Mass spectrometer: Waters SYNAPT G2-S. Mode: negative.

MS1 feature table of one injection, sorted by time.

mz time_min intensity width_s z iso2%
909.549 7.24 2.0e2 7 - -
227.129 7.26 8.3e2 5 - -
241.107 7.26 5.9e2 5 - -
378.936 7.26 3.3e2 9 - -
582.267 7.26 3.1e2 12 - -
221.082 7.26 3.1e2 21 - -
163.040 7.26 2.0e2 13 - -
750.543 7.27 5.8e2 5 1 -
181.123 7.27 4.3e2 42 - -
832.514 7.27 4.3e2 13 - -
836.530 7.27 4.2e2 5 - -
802.547 7.27 3.5e2 9 - -
608.281 7.27 3.2e2 10 - -
330.880 7.27 3.0e2 23 - -
398.901 7.27 2.6e2 24 - -
594.241 7.27 2.6e2 17 - -
193.087 7.27 2.2e2 4 - -
282.143 7.27 2.0e2 18 - -
548.260 7.29 4.2e2 18 - -
858.520 7.29 4.0e2 22 - -
125.025 7.31 3.5e2 36 - -
634.243 7.31 3.3e2 14 - -
277.106 7.31 2.4e2 19 - -
197.118 7.32 1.1e3 5 - -
190.928 7.32 3.4e2 16 - -
309.132 7.32 3.1e2 9 - -
235.134 7.32 3.0e2 33 - -
586.239 7.32 2.3e2 26 - -
648.238 7.32 2.2e2 10 - -
779.557 7.32 2.0e2 6 - -
546.246 7.35 7.5e2 13 - -
157.087 7.35 4.2e2 8 - -
118.966 7.35 2.1e2 13 - -
223.134 7.37 1.2e3 16 - -
955.543 7.37 2.9e2 9 - -
831.586 7.37 2.8e2 10 - -
186.072 7.37 1.9e2 6 - -
581.262 7.39 2.7e2 7 - -
113.989 7.39 2.6e2 32 - -
924.488 7.39 2.6e2 10 - -
567.349 7.39 2.1e2 8 - -
368.891 7.39 2.0e2 12 - -
564.256 7.40 1.0e3 24 1 66
141.092 7.40 9.3e2 4 - -
185.118 7.40 5.4e2 5 - -
207.102 7.40 5.0e2 20 - -
253.106 7.40 3.4e2 17 - -
588.255 7.40 3.2e2 21 - -
632.245 7.40 2.4e2 12 - -
293.102 7.40 2.4e2 19 - -
426.922 7.40 2.4e2 29 - -
574.278 7.40 2.1e2 8 - -
114.989 7.40 2.0e2 10 - -
924.497 7.42 3.4e2 24 - -
612.247 7.42 3.2e2 15 - -
256.910 7.42 2.9e2 28 - -
949.525 7.42 2.7e2 52 - -
214.913 7.42 2.4e2 20 - -
224.137 7.42 2.2e2 11 - -
511.039 7.42 2.2e2 6 - -
614.207 7.44 7.4e2 7 - -
240.911 7.44 2.2e2 13 - -
722.511 7.44 2.1e2 12 - -
456.899 7.46 3.6e2 50 - -
394.892 7.46 3.5e2 12 - -
283.155 7.46 3.1e2 23 - -
547.251 7.46 2.9e2 10 - -
183.103 7.46 2.3e2 7 - -
661.258 7.46 2.3e2 12 - -
285.126 7.47 7.3e2 9 - -
172.958 7.47 6.0e2 117 - -
318.011 7.47 4.6e2 7 - -
514.284 7.47 4.0e2 18 - -
137.025 7.47 2.9e2 9 - -
730.572 7.47 2.2e2 13 - -
152.047 7.47 2.0e2 12 - -
221.118 7.49 6.2e2 43 - -
826.557 7.49 5.6e2 10 - -
697.358 7.49 2.7e2 17 - -
580.252 7.51 9.5e2 18 - -
860.690 7.51 5.7e2 30 - -
563.246 7.51 5.7e2 16 - -
901.505 7.51 3.2e2 18 - -
447.109 7.51 2.8e2 15 - -
240.928 7.51 2.5e2 9 - -
199.134 7.54 1.2e3 5 - -
267.122 7.54 8.6e2 4 - -
157.012 7.54 5.6e2 11 - -
911.565 7.54 2.8e2 15 - -
890.687 7.54 2.7e2 16 - -
832.509 7.55 8.7e2 19 - -
684.201 7.55 3.9e2 9 - -
592.872 7.55 3.8e2 16 - -
831.597 7.55 3.7e2 20 - -
747.500 7.55 3.6e2 21 - -
372.158 7.55 2.4e2 15 - -
837.540 7.57 3.0e2 24 - -
698.222 7.57 2.7e2 23 - -
219.103 7.57 2.5e2 25 - -
808.505 7.57 2.4e2 12 - -
461.123 7.57 2.2e2 6 - -
312.132 7.59 1.1e3 62 - -
859.529 7.59 7.0e2 30 - -
311.622 7.59 4.2e2 8 - -
193.123 7.59 3.2e2 31 - -
277.145 7.59 2.9e2 16 - -
506.254 7.59 2.5e2 10 - -
245.119 7.59 2.2e2 13 - -
397.220 7.60 7.6e2 5 - -
191.108 7.60 4.1e2 32 - -
565.338 7.60 3.9e2 13 - -
214.048 7.60 3.8e2 39 - -
97.030 7.60 3.6e2 34 - -
828.559 7.60 3.3e2 12 - -
612.321 7.60 3.2e2 15 - -
698.360 7.60 2.8e2 11 - -
317.950 7.60 2.6e2 29 - -
309.642 7.60 2.6e2 16 - -
195.101 7.62 1.2e3 25 - -
480.302 7.62 7.6e2 6 - -
816.656 7.62 6.4e2 33 - -
443.052 7.62 5.5e2 17 - -
375.064 7.62 4.4e2 27 - -
590.273 7.62 3.5e2 29 - -
1089.504 7.62 2.7e2 26 - -
374.906 7.62 2.7e2 44 - -
317.140 7.62 2.0e2 11 - -
341.004 7.64 6.8e2 5 - -
261.114 7.64 5.8e2 23 - -
612.253 7.64 3.6e2 17 - -
363.181 7.64 2.8e2 14 - -
832.505 7.66 6.9e2 8 - -
515.120 7.66 6.5e2 4 - -
431.226 7.66 5.2e2 7 - -
474.226 7.66 4.3e2 13 - -
407.279 7.66 3.6e2 7 - -
860.523 7.66 3.2e2 7 - -
178.933 7.66 2.7e2 10 - -
600.321 7.66 2.0e2 11 - -
125.097 7.67 1.4e3 6 - -
209.118 7.67 8.5e2 48 - -
239.129 7.67 3.6e2 28 - -
586.857 7.67 3.1e2 17 - -
888.565 7.69 6.0e2 15 - -
830.670 7.69 4.7e2 49 - -
608.282 7.69 3.5e2 13 - -
846.684 7.69 3.0e2 23 - -
365.196 7.69 3.0e2 32 - -
451.264 7.69 2.6e2 5 - -
235.099 7.69 2.6e2 16 - -
158.978 7.69 2.6e2 12 - -
664.283 7.69 2.4e2 6 - -
910.552 7.69 2.4e2 14 - -
752.196 7.72 8.4e2 12 1 -
514.283 7.72 8.3e2 12 1 -
820.181 7.72 6.3e2 11 - -
538.314 7.72 4.3e2 21 - -
584.231 7.72 3.2e2 34 - -
323.148 7.72 3.2e2 5 - -
797.651 7.72 2.6e2 8 - -
684.209 7.74 1.2e3 11 1 -
298.616 7.74 5.2e2 9 - -
247.135 7.74 4.7e2 36 - -
309.133 7.74 3.6e2 7 - -
208.960 7.74 2.2e2 8 - -
744.550 7.75 1.2e3 12 - -
503.287 7.75 4.6e2 14 - -
211.134 7.75 4.1e2 6 - -
911.552 7.75 3.7e2 14 - -
748.509 7.75 3.4e2 8 - -
889.559 7.75 2.7e2 9 - -
851.562 7.75 1.9e2 9 - -
179.072 7.77 5.5e2 5 - -
492.237 7.77 4.4e2 32 - -
245.118 7.77 3.5e2 12 - -
540.273 7.77 3.1e2 10 - -
311.168 7.77 2.8e2 9 - -
277.108 7.77 2.7e2 14 - -
408.157 7.77 2.7e2 12 - -
724.526 7.77 2.3e2 7 - -
554.381 7.77 2.3e2 22 - -
279.124 7.79 1.1e3 45 - -
832.512 7.79 7.4e2 8 - -
586.241 7.79 4.8e2 15 - -
796.225 7.79 4.7e2 20 - -
831.676 7.79 4.2e2 16 - -
618.215 7.80 7.3e2 7 - -
845.669 7.80 4.7e2 10 - -
612.249 7.80 4.5e2 16 - -
773.228 7.80 4.2e2 50 - -
751.542 7.80 4.2e2 16 - -
927.677 7.80 4.2e2 36 - -
832.666 7.80 4.1e2 11 - -
255.123 7.82 3.1e2 14 - -
249.150 7.82 2.9e2 10 - -
840.214 7.84 5.2e2 30 - -
837.543 7.84 3.0e2 13 - -
565.263 7.84 2.9e2 19 - -
795.569 7.84 2.3e2 11 - -
152.996 7.84 2.2e2 14 - -
